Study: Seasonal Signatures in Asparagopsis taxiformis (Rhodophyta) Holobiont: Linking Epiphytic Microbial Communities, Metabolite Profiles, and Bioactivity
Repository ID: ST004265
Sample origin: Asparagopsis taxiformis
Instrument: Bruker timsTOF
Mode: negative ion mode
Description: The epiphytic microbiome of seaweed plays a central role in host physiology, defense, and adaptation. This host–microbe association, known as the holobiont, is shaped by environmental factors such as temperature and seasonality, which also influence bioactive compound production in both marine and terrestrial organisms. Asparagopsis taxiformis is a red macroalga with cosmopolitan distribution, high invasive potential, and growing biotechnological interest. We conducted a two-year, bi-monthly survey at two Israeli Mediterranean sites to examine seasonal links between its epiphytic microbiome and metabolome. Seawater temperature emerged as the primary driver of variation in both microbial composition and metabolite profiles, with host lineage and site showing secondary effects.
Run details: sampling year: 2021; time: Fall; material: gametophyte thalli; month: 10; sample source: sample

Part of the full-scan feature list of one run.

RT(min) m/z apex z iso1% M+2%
10.67 476.2758 1.5e3 - - -
10.67 129.0560 1.4e3 - - -
10.67 404.3276 1.3e3 - - -
10.70 732.2936 3.1e3 - - -
10.70 596.3767 2.6e3 - - -
10.70 627.5207 2.3e3 - - -
10.70 579.2690 1.9e3 - - -
10.70 313.2386 1.7e3 - - -
10.70 702.8559 1.6e3 - - -
10.70 339.3276 1.6e3 - - -
10.70 629.3680 1.5e3 - - -
10.70 702.8857 1.3e3 3 108 -
10.73 845.6357 3.6e3 - - -
10.73 486.2728 2.2e3 - - -
10.73 163.0431 1.8e3 - - -
10.73 495.3181 1.6e3 - - -
10.73 689.1873 1.4e3 - - -
10.73 691.5221 1.4e3 - - -
10.73 703.2996 1.3e3 - - -
10.76 611.3830 3.1e3 - - -
10.76 591.3368 2.9e3 - - -
10.76 443.1417 2.9e3 - - -
10.76 433.2633 2.2e3 - - -
10.76 719.4865 2.2e3 - - -
10.76 554.3621 2.1e3 - - -
10.76 765.5553 2.1e3 - - -
10.76 410.2651 1.9e3 - - -
10.76 719.2076 1.9e3 2 102 -
10.76 702.9173 1.6e3 - - -
10.76 179.0381 1.6e3 - - -
10.76 732.4384 1.6e3 - - -
10.76 121.0297 1.5e3 - - -
10.76 665.4884 1.5e3 - - -
10.76 702.7879 1.4e3 - - -
10.76 720.0904 1.4e3 - - -
10.76 702.8208 1.4e3 2 102 -
10.79 755.5285 3.5e3 1 64 42
10.79 761.5733 3.0e3 1 68 71
10.79 383.1749 2.7e3 - - -
10.79 425.1854 2.5e3 - - -
10.79 718.9590 2.2e3 - - -
10.79 1173.7587 2.0e3 1 79 -
10.79 718.6944 1.9e3 3 113 -
10.79 719.1633 1.9e3 2 104 -
10.79 538.3954 1.9e3 - - -
10.79 733.5933 1.9e3 - - -
10.79 359.2626 1.8e3 - - -
10.79 724.4564 1.8e3 - - -
10.79 605.4466 1.8e3 - - -
10.79 719.0679 1.8e3 - - -
10.79 419.3025 1.7e3 - - -
10.82 523.2752 3.4e3 - - -
10.82 365.2185 3.3e3 - - -
10.82 801.5717 3.1e3 - - -
10.82 661.5786 2.6e3 - - -
10.82 527.4467 2.4e3 - - -
10.82 525.2730 2.3e3 - - -
10.82 737.5627 1.8e3 - - -
10.82 657.3346 1.8e3 - - -
10.82 671.2969 1.6e3 - - -
10.82 673.2957 1.6e3 - - -
10.85 707.5790 2.8e3 - - -
10.85 237.0985 2.7e3 - - -
10.85 779.5167 2.7e3 1 64 -
10.85 647.3062 2.7e3 - - -
10.85 502.4193 2.3e3 - - -
10.85 569.2828 2.2e3 - - -
10.85 680.4503 1.9e3 - - -
10.85 539.3907 1.9e3 - - -
10.85 749.5429 1.9e3 - - -
10.85 755.4252 1.8e3 - - -
10.88 357.3196 3.6e3 - - -
10.88 1119.7126 3.1e3 - - -
10.88 824.6466 2.8e3 - - -
10.88 932.3172 2.0e3 - - -
10.88 540.3291 1.8e3 - - -
10.88 733.4350 1.8e3 - - -
10.88 199.1705 1.6e3 - - -
10.88 681.4898 1.5e3 - - -
10.88 683.4235 1.2e3 - - -
10.92 550.3854 3.2e3 - - -
10.92 363.1850 3.2e3 - - -
10.92 773.6324 2.3e3 1 66 -
10.92 523.1255 2.2e3 - - -
10.92 603.4632 2.2e3 - - -
10.92 511.2597 2.0e3 - - -
10.92 669.6039 2.0e3 - - -
10.92 750.4538 2.0e3 - - -
10.92 339.2363 2.0e3 - - -
10.92 779.5758 1.8e3 - - -
10.92 313.1137 1.6e3 - - -
10.92 275.0545 1.5e3 - - -
10.92 100.9901 1.4e3 - - -
10.92 653.3586 1.4e3 - - -
10.92 487.4006 1.4e3 - - -
10.92 703.3301 1.3e3 - - -
10.92 115.0763 1.3e3 - - -
10.95 645.5133 2.8e3 - - -
10.95 531.3725 2.6e3 - - -
10.95 145.0326 2.3e3 - - -
